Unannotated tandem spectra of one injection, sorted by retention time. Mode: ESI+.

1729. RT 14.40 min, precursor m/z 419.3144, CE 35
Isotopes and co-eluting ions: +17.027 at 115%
{148.927, 5}
{293.075, 13}
{360.347, 14}
{369.333, 4}
{373.458, 13}
{375.747, 12}
{378.084, 100}
{395.878, 14}
{401.444, 13}

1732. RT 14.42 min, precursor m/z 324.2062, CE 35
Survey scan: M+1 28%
{268.142, 100}

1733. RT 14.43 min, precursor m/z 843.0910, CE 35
{284.764, 36}
{291.820, 100}
{357.352, 26}
{770.697, 58}
{829.082, 51}

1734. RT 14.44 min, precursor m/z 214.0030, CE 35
{172.886, 100}
{195.922, 22}

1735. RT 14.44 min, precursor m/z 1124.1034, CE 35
{541.856, 74}
{666.916, 40}
{670.263, 39}
{680.979, 74}
{746.194, 54}
{892.093, 100}
{1068.103, 74}

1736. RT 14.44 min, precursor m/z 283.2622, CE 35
{138.944, 4}
{171.024, 7}
{187.125, 7}
{199.153, 6}
{213.086, 15}
{241.204, 35}
{241.828, 9}
{247.083, 32}
{255.044, 4}
{265.125, 100}

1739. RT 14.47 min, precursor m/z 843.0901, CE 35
{603.073, 24}
{691.059, 100}
{796.160, 96}
{807.909, 16}

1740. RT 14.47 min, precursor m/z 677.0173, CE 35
{563.718, 56}
{596.978, 22}
{625.140, 100}
{631.211, 41}
{645.377, 23}

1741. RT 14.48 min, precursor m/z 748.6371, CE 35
{681.756, 100}
{713.797, 12}

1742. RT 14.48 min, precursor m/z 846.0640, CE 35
{788.728, 32}
{809.849, 8}
{815.859, 22}
{828.057, 80}
{837.148, 100}
{842.135, 38}

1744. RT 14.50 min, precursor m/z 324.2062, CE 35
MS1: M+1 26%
{268.256, 100}

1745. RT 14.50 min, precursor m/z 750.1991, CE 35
{575.749, 20}
{642.057, 22}
{723.768, 100}

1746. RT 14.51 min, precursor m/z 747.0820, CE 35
{709.877, 80}
{711.560, 67}
{718.308, 100}

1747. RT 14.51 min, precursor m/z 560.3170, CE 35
{435.170, 100}
{489.488, 73}
{514.841, 75}

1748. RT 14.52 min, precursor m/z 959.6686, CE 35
{618.338, 100}

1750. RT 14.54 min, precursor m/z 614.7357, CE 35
{320.838, 47}
{513.465, 18}
{596.824, 100}

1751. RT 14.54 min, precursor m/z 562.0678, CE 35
{443.007, 100}
{470.070, 45}
{513.146, 11}
{517.500, 8}
{520.462, 6}
{522.304, 47}
{526.358, 15}
{538.277, 34}

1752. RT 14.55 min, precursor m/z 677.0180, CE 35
{482.240, 100}
{560.942, 11}
{595.714, 5}
{631.356, 61}
{634.621, 33}
{658.223, 23}
{658.897, 20}

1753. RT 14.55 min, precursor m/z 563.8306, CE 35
{248.266, 67}
{339.046, 52}
{341.956, 35}
{381.196, 26}
{522.147, 47}
{523.121, 22}
{527.727, 79}
{537.630, 43}
{543.422, 100}

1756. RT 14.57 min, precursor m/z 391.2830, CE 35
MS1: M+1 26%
{148.951, 100}
{149.968, 51}
{166.888, 50}
{254.127, 23}
{261.864, 62}
{278.969, 26}
{279.934, 45}
{320.184, 6}
{347.372, 14}
{351.029, 11}
{360.363, 12}

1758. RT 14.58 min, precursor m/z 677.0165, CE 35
{340.719, 26}
{357.330, 17}
{631.034, 5}
{658.771, 82}
{662.269, 100}

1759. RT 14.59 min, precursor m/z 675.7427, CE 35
{195.161, 36}
{579.465, 100}
{628.561, 51}
{639.706, 90}
{667.966, 30}

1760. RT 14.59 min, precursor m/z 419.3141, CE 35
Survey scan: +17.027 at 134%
{264.859, 10}
{274.726, 14}
{293.134, 23}
{313.347, 5}
{326.911, 9}
{373.186, 5}
{377.412, 8}
{378.149, 100}
{387.373, 20}
{395.894, 19}
{396.886, 13}
{401.001, 24}
{401.924, 11}

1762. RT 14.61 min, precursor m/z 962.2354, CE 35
{289.233, 32}
{304.272, 17}
{372.729, 100}
{499.596, 71}
{605.464, 28}
{789.540, 15}
{837.579, 14}
{898.095, 89}
{902.715, 21}
{906.959, 36}
{907.723, 52}
{958.737, 60}

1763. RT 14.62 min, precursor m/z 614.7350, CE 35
{471.513, 33}
{513.132, 40}
{569.413, 100}
{573.791, 12}
{575.934, 31}
{586.749, 25}
{595.521, 72}
{597.201, 8}

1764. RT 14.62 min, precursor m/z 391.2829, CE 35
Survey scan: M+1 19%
{148.893, 6}
{278.820, 73}
{279.932, 100}
{345.981, 13}
{347.239, 7}
{374.328, 32}

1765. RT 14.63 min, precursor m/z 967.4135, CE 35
{328.994, 100}
{419.250, 29}
{819.097, 86}
{854.755, 31}
{883.912, 31}
{948.385, 37}

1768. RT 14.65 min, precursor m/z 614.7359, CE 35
{200.980, 26}
{357.131, 40}
{516.754, 23}
{518.454, 86}
{592.428, 62}
{597.286, 99}
{602.357, 100}

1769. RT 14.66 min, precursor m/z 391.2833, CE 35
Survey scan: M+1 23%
{149.061, 100}
{149.918, 33}
{167.022, 65}
{167.970, 21}
{261.093, 50}
{261.958, 14}
{279.084, 47}
{279.914, 86}
{347.179, 6}
{363.102, 13}
{368.713, 12}
{373.884, 33}
{374.962, 24}

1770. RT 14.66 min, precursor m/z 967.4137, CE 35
{733.228, 28}
{949.664, 100}

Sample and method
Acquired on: LTQ-FT (Thermo Fisher Scientific)
Run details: blank injection
Title: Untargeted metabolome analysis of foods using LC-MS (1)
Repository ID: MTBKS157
